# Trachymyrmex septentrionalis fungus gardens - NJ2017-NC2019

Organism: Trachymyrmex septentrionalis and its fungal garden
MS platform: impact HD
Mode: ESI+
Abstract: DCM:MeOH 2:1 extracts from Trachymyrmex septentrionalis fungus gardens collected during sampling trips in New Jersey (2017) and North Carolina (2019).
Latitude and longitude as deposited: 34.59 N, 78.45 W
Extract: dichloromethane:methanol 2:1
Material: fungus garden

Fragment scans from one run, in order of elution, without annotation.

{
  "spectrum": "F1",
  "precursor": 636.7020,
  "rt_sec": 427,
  "ms2": [[147.0934,13],[169.0292,12],[211.0759,32],[276.2697,13],[296.3211,12],[313.2600,14],[321.1701,40],[324.3550,164],[325.3582,37],[328.3476,20],[339.1870,35],[352.3849,151],[353.3880,31],[356.3798,29],[377.2022,12],[395.2711,14],[409.3448,12],[433.3021,13],[451.3461,14],[495.3649,13],[506.3922,17],[507.3675,29],[508.3672,14],[547.3974,54],[548.3980,21],[616.4579,15],[617.4786,21],[618.6951,59],[619.6900,36],[620.6973,12],[633.4565,53],[634.4566,34],[634.5079,30],[634.7255,17],[635.1440,16],[636.7014,999]]
}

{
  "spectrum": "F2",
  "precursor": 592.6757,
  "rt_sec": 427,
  "ms2": [[85.0700,8],[105.0433,8],[107.0578,11],[119.0587,9],[121.0768,8],[123.0896,23],[137.0706,10],[166.0564,8],[191.1593,10],[282.3039,9],[284.3194,12],[311.2826,10],[313.2613,18],[314.2742,10],[338.3730,8],[351.1917,9],[351.2500,9],[503.3761,12],[573.4721,10],[589.4401,43],[590.4277,19],[590.4786,67],[592.6753,999]]
}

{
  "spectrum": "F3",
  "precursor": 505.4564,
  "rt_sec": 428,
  "ms2": [[81.0409,7],[83.0548,9],[109.0748,9],[289.1770,7],[406.3034,8],[450.4589,6],[484.4812,10],[502.3557,8],[502.4404,21],[503.3130,16],[503.3932,29],[503.4407,149],[505.4565,999]]
}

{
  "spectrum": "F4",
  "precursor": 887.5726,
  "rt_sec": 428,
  "ms2": [[473.2338,24],[487.2464,22],[515.2446,63],[516.2407,27],[547.2636,58],[575.2653,348],[576.2682,124],[593.2742,29],[607.2500,27],[825.5373,34],[827.5498,42],[869.5577,30],[883.6132,21],[884.6567,24],[885.5570,999],[885.6716,88],[887.5707,820]]
}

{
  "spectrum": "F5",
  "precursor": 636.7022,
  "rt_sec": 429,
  "ms2": [[97.0714,9],[109.0743,12],[137.1076,9],[175.1243,10],[193.1035,13],[211.0781,15],[249.1509,9],[263.1462,11],[280.2495,10],[296.3186,14],[300.3082,10],[301.2047,9],[321.1739,16],[324.3533,166],[325.3556,41],[328.3506,16],[339.1962,11],[352.3864,165],[353.3890,54],[377.1885,10],[380.4112,15],[411.3602,10],[507.3636,46],[508.3659,22],[547.3936,32],[616.4922,9],[617.4808,22],[618.6878,55],[619.6928,25],[633.4597,34],[633.5037,30],[634.1416,12],[634.4520,28],[634.4996,33],[634.7095,26],[636.7030,999]]
}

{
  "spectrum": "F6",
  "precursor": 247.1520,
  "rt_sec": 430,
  "ms2": [[83.0320,36],[107.0337,34],[124.0613,999],[125.0660,41],[148.0641,290],[149.0690,34],[165.0926,105],[189.0941,38],[203.0890,26]]
}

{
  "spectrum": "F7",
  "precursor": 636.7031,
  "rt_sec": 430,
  "ms2": [[93.0361,8],[107.0580,11],[109.0744,9],[123.0577,10],[149.0756,8],[151.0883,16],[176.1330,10],[207.0801,9],[233.0982,8],[277.1778,8],[296.3164,16],[310.3052,8],[310.3296,8],[322.3031,8],[324.3533,147],[325.3598,18],[328.3475,12],[338.3683,10],[351.2474,8],[352.3853,131],[353.3886,52],[356.3829,12],[380.4182,18],[396.2723,8],[427.3481,8],[493.3451,10],[507.3668,49],[508.3652,10],[617.4631,8],[618.6924,57],[619.7107,18],[633.4548,17],[633.5236,47],[634.4948,29],[634.6981,12],[636.7022,999]]
}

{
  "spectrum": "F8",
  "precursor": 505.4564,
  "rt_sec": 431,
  "ms2": [[95.0567,6],[502.4287,8],[503.3698,6],[503.4419,133],[505.4558,999]]
}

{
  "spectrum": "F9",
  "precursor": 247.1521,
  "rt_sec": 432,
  "ms2": [[83.0303,50],[107.0323,135],[124.0611,999],[125.0652,58],[148.0647,308],[149.0661,28],[165.0920,105]]
}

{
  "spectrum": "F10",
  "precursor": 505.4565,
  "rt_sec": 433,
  "ms2": [[79.0243,7],[81.0397,8],[456.4143,10],[467.3509,8],[484.4773,7],[502.3586,7],[502.4333,12],[503.3446,8],[503.4402,321],[505.4563,999]]
}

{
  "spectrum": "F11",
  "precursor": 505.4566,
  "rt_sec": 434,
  "ms2": [[121.0751,13],[123.0903,19],[133.0769,10],[135.0932,13],[137.1083,10],[191.0962,9],[456.4142,16],[457.4237,20],[484.4823,10],[485.4829,16],[502.4277,32],[503.4405,441],[505.4555,999]]
}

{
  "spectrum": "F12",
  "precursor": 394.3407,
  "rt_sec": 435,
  "ms2": [[134.0724,144],[135.0755,11],[268.1672,6],[322.2435,21],[323.2512,32],[324.2571,6],[394.3409,999]]
}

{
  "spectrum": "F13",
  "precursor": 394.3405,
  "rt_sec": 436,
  "ms2": [[95.0570,6],[105.0419,6],[109.0771,5],[134.0723,161],[135.0751,15],[159.0941,5],[268.1696,8],[322.2436,28],[323.2510,32],[324.2552,8],[394.3406,999]]
}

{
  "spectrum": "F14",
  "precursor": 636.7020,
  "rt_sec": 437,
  "ms2": [[109.0742,9],[135.0916,8],[139.0871,8],[149.1095,10],[163.0528,8],[173.1104,14],[177.0700,10],[211.0771,14],[213.0559,20],[255.0845,8],[263.1542,8],[296.3160,16],[310.3014,9],[310.3382,15],[324.3528,170],[325.3550,40],[328.3439,9],[347.2115,9],[352.3851,175],[353.3909,34],[380.4097,11],[507.3620,18],[535.4047,14],[617.4507,8],[618.6948,57],[619.6948,22],[620.6973,11],[621.4342,10],[633.1532,8],[633.4539,28],[633.5176,37],[634.4468,28],[634.5266,28],[634.7305,13],[636.7034,999]]
}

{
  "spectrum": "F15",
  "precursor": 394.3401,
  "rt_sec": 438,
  "ms2": [[95.0578,6],[109.0748,12],[134.0722,124],[135.0754,16],[145.0757,6],[159.0949,8],[252.1608,7],[253.1427,7],[268.1701,30],[322.2441,30],[323.2527,37],[324.2562,9],[338.3690,6],[355.2428,6],[394.3403,999]]
}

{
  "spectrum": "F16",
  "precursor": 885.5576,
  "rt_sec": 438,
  "ms2": [[283.0080,7],[437.1929,13],[459.2155,15],[487.2416,9],[515.2432,41],[533.2474,9],[543.2416,8],[547.2690,53],[548.2631,24],[575.2645,154],[576.2656,67],[591.2604,11],[592.2682,23],[593.2686,30],[594.2900,22],[606.2461,10],[607.2521,14],[608.2612,10],[609.2647,9],[629.4604,8],[655.4055,7],[722.6255,9],[823.6483,7],[825.5363,30],[826.5310,16],[827.5477,29],[828.5597,25],[857.5538,9],[866.6408,7],[869.5746,8],[881.6003,9],[882.5163,9],[882.6374,8],[883.4896,7],[883.6303,22],[885.5577,999]]
}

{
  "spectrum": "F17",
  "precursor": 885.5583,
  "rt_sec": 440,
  "ms2": [[437.1830,17],[438.1953,11],[459.2144,10],[460.2227,10],[487.2442,19],[515.2421,44],[531.2410,15],[533.2504,16],[534.2557,11],[547.2346,37],[547.2672,65],[548.2703,18],[575.2642,187],[576.2672,93],[577.2724,22],[579.2562,9],[591.2534,9],[592.2715,13],[593.2826,37],[606.2450,9],[607.2573,30],[608.2611,23],[609.2722,19],[629.4803,11],[722.6260,30],[825.5320,41],[826.5560,12],[827.5499,46],[828.5594,24],[857.5654,9],[869.5568,20],[881.6085,11],[882.5062,11],[883.5921,13],[883.6760,17],[885.5587,999]]
}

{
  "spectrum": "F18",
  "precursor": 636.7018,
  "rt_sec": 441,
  "ms2": [[121.0757,13],[123.0908,8],[145.0768,9],[211.0789,12],[213.0566,16],[233.1378,8],[296.3232,8],[298.2627,11],[310.3325,8],[311.2832,11],[322.2960,10],[324.3540,161],[325.3542,37],[328.3452,21],[352.3863,129],[353.3865,28],[356.3871,19],[380.4193,16],[381.4262,9],[395.2744,13],[423.3569,12],[429.3203,8],[465.3535,9],[507.3599,65],[508.3687,20],[574.4138,9],[615.5005,8],[618.6874,46],[619.6905,28],[633.3535,16],[633.4472,34],[633.5422,15],[634.4100,12],[634.4741,32],[634.6950,19],[636.7027,999]]
}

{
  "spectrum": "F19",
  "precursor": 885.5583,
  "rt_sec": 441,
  "ms2": [[135.0928,12],[437.1866,47],[438.1880,19],[459.2125,13],[487.2459,15],[515.2483,29],[516.2484,25],[531.2333,14],[533.2537,13],[547.2651,95],[548.2324,19],[548.2784,28],[575.2639,358],[576.2682,98],[591.2566,13],[592.2648,30],[593.2715,47],[594.2702,18],[607.2516,50],[608.2635,20],[609.2609,20],[722.6346,21],[723.6299,22],[825.5396,34],[826.5363,21],[827.5591,32],[828.5549,22],[869.5619,15],[870.5759,18],[882.6206,27],[882.6971,16],[883.5007,13],[883.6147,25],[883.6888,21],[883.7939,12],[885.5569,999]]
}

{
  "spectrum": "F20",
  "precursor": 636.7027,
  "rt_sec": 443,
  "ms2": [[109.0745,7],[121.0747,7],[125.0727,9],[133.0748,7],[147.0963,7],[149.1097,12],[157.0815,8],[161.0758,7],[173.0495,7],[173.1125,7],[189.1474,7],[280.2526,8],[296.3220,16],[298.2621,9],[324.3531,146],[325.3548,41],[326.3623,12],[328.3447,15],[352.3850,131],[353.3893,37],[356.3789,16],[381.4198,10],[411.3562,8],[423.3603,9],[429.3199,8],[507.3611,44],[508.3708,16],[618.6944,44],[619.6950,41],[633.5038,29],[634.1468,7],[634.3502,12],[634.4505,22],[634.5312,27],[635.1487,11],[636.7020,999]]
}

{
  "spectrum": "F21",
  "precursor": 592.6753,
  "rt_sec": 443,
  "ms2": [[121.0770,7],[139.0866,6],[149.1092,8],[169.0260,7],[283.2497,7],[284.3145,8],[310.2912,7],[311.2888,7],[313.2653,8],[429.3275,9],[463.3390,8],[487.4431,24],[488.4386,7],[533.2632,12],[589.3593,11],[589.4474,27],[589.5489,7],[590.3708,12],[590.4492,18],[590.4839,18],[590.5667,6],[592.6755,999]]
}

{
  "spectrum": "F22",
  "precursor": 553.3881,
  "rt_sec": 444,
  "ms2": [[83.0560,37],[95.0205,28],[165.1109,24],[177.1062,37],[212.2212,23],[262.2383,78],[263.1866,83],[283.2528,29],[296.3214,40],[311.2883,25],[312.1584,35],[313.1692,999],[314.1741,149],[315.1695,68],[411.3553,41],[429.3264,23],[534.4818,36],[535.5250,24],[550.4543,38],[550.6290,587],[551.3646,112],[551.5054,45],[551.6316,206],[553.3860,474]]
}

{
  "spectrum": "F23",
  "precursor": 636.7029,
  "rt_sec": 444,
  "ms2": [[97.0718,8],[107.0599,7],[109.0748,9],[126.0365,6],[137.1071,8],[147.0946,7],[152.0866,6],[199.1228,7],[269.2166,8],[273.2114,7],[296.3225,18],[310.3307,14],[324.3535,133],[325.3589,31],[328.3452,19],[338.3668,11],[352.3860,171],[353.3888,42],[356.3846,24],[380.4137,11],[381.2337,7],[395.2782,7],[430.3208,6],[507.3654,30],[508.3753,7],[601.4579,6],[618.5217,6],[618.6894,57],[619.6992,28],[620.6980,10],[633.4518,41],[633.5984,7],[634.4547,25],[634.5453,22],[634.7139,8],[636.7025,999]]
}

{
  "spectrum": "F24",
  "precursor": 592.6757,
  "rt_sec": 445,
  "ms2": [[97.0718,10],[109.0746,6],[119.0584,7],[121.0754,7],[161.1136,14],[191.1639,6],[223.0786,6],[261.2069,8],[282.3018,7],[284.3230,10],[296.3203,8],[311.2770,6],[312.3189,7],[335.2505,7],[337.2641,6],[340.3476,6],[463.3350,12],[464.3462,7],[487.4435,36],[488.4477,12],[489.4750,8],[533.2559,9],[575.4654,7],[589.2840,6],[589.4338,17],[589.4694,29],[589.5330,12],[590.4401,24],[590.4764,24],[590.6348,9],[592.6755,999]]
}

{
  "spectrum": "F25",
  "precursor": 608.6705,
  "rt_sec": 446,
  "ms2": [[282.3045,12],[290.2348,6],[296.3199,227],[297.3229,53],[300.3155,26],[317.1980,21],[324.3542,14],[338.3703,10],[349.2271,5],[352.3857,229],[353.3886,64],[354.3935,6],[356.3820,25],[433.3019,7],[590.6589,85],[591.6608,32],[592.6681,7],[605.4279,12],[605.4733,18],[606.4253,7],[606.4801,17],[606.6580,9],[606.6931,7],[608.6703,999]]
}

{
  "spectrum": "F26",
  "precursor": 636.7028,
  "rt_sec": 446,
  "ms2": [[195.0803,7],[209.0594,9],[211.0760,8],[280.2499,12],[300.3115,7],[311.2867,9],[311.3406,8],[324.3530,147],[325.3534,43],[328.3462,17],[329.3426,7],[338.3675,9],[349.2190,7],[352.3844,176],[353.3890,37],[354.3890,14],[356.3835,19],[380.4140,10],[384.4178,7],[411.3619,11],[507.3668,8],[618.6910,64],[619.6917,39],[620.6899,8],[633.4469,43],[633.5145,25],[634.1374,7],[634.4782,29],[634.5137,29],[634.7036,17],[636.7026,999]]
}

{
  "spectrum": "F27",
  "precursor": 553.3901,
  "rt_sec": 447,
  "ms2": [[95.0568,58],[107.0579,58],[121.0738,69],[154.0630,50],[165.0325,36],[223.0786,45],[225.0227,34],[262.2411,265],[263.1819,62],[296.3174,217],[298.3372,102],[299.2645,38],[313.1687,999],[314.1732,149],[315.1663,36],[355.0587,37],[534.4906,34],[536.4519,45],[550.3802,34],[550.4304,82],[550.4907,44],[550.6281,776],[551.2812,34],[551.3522,122],[551.4202,69],[551.4663,70],[551.5123,81],[551.6299,323],[553.3877,586]]
}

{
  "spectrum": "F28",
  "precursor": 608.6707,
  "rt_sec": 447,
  "ms2": [[282.3007,6],[296.3201,237],[297.3233,41],[298.3250,9],[300.3153,27],[301.3158,7],[317.1977,15],[318.2051,5],[324.3564,11],[338.3708,13],[349.2288,6],[352.3857,212],[353.3880,57],[354.3918,6],[356.3797,23],[357.3880,7],[590.6594,66],[591.6644,39],[592.6701,6],[605.4252,8],[605.4731,13],[606.4753,13],[606.6857,10],[608.6699,999]]
}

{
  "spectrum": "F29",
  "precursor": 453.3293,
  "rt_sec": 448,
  "ms2": [[81.0390,35],[95.0549,52],[121.0768,49],[133.0765,40],[137.1087,57],[187.0172,999],[188.0195,58],[205.0252,35],[408.4142,116],[409.4150,36],[450.3348,39],[450.3826,52],[451.3484,48],[451.3919,83],[453.3303,192]]
}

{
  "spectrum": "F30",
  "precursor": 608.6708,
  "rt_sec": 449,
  "ms2": [[282.3024,9],[296.3203,223],[297.3228,54],[300.3146,24],[317.1987,16],[318.2004,6],[324.3524,16],[338.3694,13],[352.3861,207],[353.3881,61],[354.3932,8],[356.3809,18],[590.6610,72],[591.6622,28],[592.6633,8],[605.4261,8],[605.4766,10],[606.4766,9],[606.6566,8],[606.6854,7],[608.6705,999]]
}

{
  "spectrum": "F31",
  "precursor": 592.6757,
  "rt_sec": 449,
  "ms2": [[95.0574,6],[97.0728,9],[107.0593,6],[109.0374,7],[109.0746,8],[113.1114,6],[125.0728,7],[147.0922,7],[149.1097,8],[163.0522,9],[163.1265,6],[181.0618,6],[223.1148,6],[261.2076,15],[277.1674,7],[283.2523,8],[284.3179,7],[311.2817,7],[312.3163,12],[313.2654,25],[314.2670,11],[335.2480,11],[338.3752,7],[340.3410,6],[340.3895,9],[445.3104,6],[489.4581,8],[533.2541,10],[547.2819,8],[589.4225,22],[590.4350,13],[590.4788,20],[590.6659,6],[592.6746,999]]
}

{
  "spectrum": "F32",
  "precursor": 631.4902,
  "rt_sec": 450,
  "ms2": [[149.1068,13],[193.0655,15],[279.1466,14],[299.0486,19],[313.2589,25],[314.2643,16],[317.1949,57],[318.2034,20],[319.2127,56],[320.2195,11],[324.3519,63],[331.2147,70],[332.2185,32],[333.2305,17],[352.3847,72],[355.0632,16],[357.0545,13],[373.2274,16],[375.2437,48],[376.2442,26],[377.2533,11],[411.3538,12],[618.6954,25],[628.4616,49],[628.5198,32],[628.5975,13],[629.3983,21],[629.4766,493],[631.4910,999]]
}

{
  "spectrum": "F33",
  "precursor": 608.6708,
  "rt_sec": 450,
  "ms2": [[282.3034,7],[296.3198,204],[297.3232,35],[298.3290,6],[300.3143,25],[324.3534,10],[338.3712,10],[339.3748,7],[352.3858,215],[353.3882,48],[356.3817,22],[357.3850,7],[590.6583,72],[591.6641,30],[592.6690,8],[605.4193,6],[605.4810,11],[606.4722,10],[606.6577,7],[608.6703,999]]
}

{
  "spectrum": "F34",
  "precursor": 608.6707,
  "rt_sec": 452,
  "ms2": [[179.1248,5],[277.2015,6],[296.3202,242],[297.3242,55],[300.3146,25],[301.3169,7],[324.3524,14],[338.3684,12],[352.3856,207],[353.3898,61],[356.3804,22],[590.6586,66],[591.6633,28],[605.4713,13],[606.4755,12],[606.6818,7],[608.6695,999]]
}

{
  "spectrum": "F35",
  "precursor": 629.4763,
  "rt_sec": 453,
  "ms2": [[95.0559,10],[121.0741,14],[179.0502,10],[191.0865,15],[261.2084,13],[277.1977,11],[313.2638,34],[317.1974,75],[319.2154,34],[320.2110,12],[321.2353,12],[335.2451,12],[339.1859,11],[347.2116,11],[350.2296,10],[355.0605,30],[356.0583,10],[372.2044,17],[373.2275,58],[374.2287,11],[375.2416,42],[411.3662,11],[443.3324,15],[472.3783,13],[573.5066,16],[614.5308,10],[626.4517,19],[626.5341,23],[626.5635,21],[627.5169,64],[629.4766,999]]
}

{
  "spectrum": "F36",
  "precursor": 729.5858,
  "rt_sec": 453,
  "ms2": [[83.0540,10],[119.0587,73],[123.0895,13],[175.1307,12],[184.0542,32],[207.0839,13],[293.2016,14],[295.1484,9],[325.1714,9],[411.3629,11],[433.3082,11],[685.4337,60],[686.4407,63],[687.4495,11],[709.6278,10],[726.5681,19],[726.6511,21],[727.4540,11],[727.5304,39],[727.9860,11],[729.5866,999]]
}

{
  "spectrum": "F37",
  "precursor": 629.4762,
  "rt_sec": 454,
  "ms2": [[109.0737,10],[133.0752,9],[211.0800,12],[225.0244,9],[313.2642,25],[317.1984,133],[318.2025,18],[319.2120,41],[320.2173,9],[321.2299,20],[331.2233,11],[355.0641,25],[364.2456,9],[372.2057,31],[373.2269,75],[374.2380,13],[375.2438,19],[443.3761,8],[626.4829,9],[626.6594,9],[627.4789,42],[629.4752,999]]
}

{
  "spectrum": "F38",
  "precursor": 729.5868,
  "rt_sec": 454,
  "ms2": [[95.0579,10],[102.0270,22],[119.0598,66],[129.0303,10],[133.0612,12],[184.0521,55],[547.4019,10],[631.4955,11],[685.4398,89],[686.4420,48],[687.4528,13],[708.6271,20],[710.5972,11],[726.4926,22],[726.5386,29],[726.6512,12],[727.3836,12],[727.5206,50],[727.6103,36],[728.0110,12],[729.5873,999]]
}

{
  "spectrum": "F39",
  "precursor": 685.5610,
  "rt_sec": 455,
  "ms2": [[109.0737,9],[119.0592,11],[121.0737,15],[124.0611,16],[135.0934,12],[151.0911,8],[161.1081,9],[173.1124,8],[208.1157,9],[229.1034,10],[262.2402,27],[263.2370,14],[277.2085,12],[280.2532,28],[281.2529,10],[282.2616,10],[298.2612,12],[303.1535,8],[316.2731,12],[384.3694,12],[393.3081,9],[403.2491,9],[411.3576,9],[589.4758,10],[631.4894,9],[634.5814,14],[646.6360,10],[664.6254,31],[665.6304,17],[682.4209,8],[682.5222,18],[682.6138,9],[683.4063,9],[683.4835,20],[683.5161,23],[685.5600,999]]
}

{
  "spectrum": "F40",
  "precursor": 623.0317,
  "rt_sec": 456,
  "ms2": [[204.9564,36],[269.9240,37],[287.9344,39],[289.9318,59],[291.9278,38],[329.9496,43],[331.9439,116],[333.9394,40],[351.9501,61],[353.9480,40],[393.9638,197],[413.9707,109],[415.9668,99],[455.9828,192],[457.9816,55],[475.9890,170],[477.9850,287],[478.9792,39],[540.0037,851],[541.0066,86],[558.0158,274],[620.7079,313],[623.0319,999]]
}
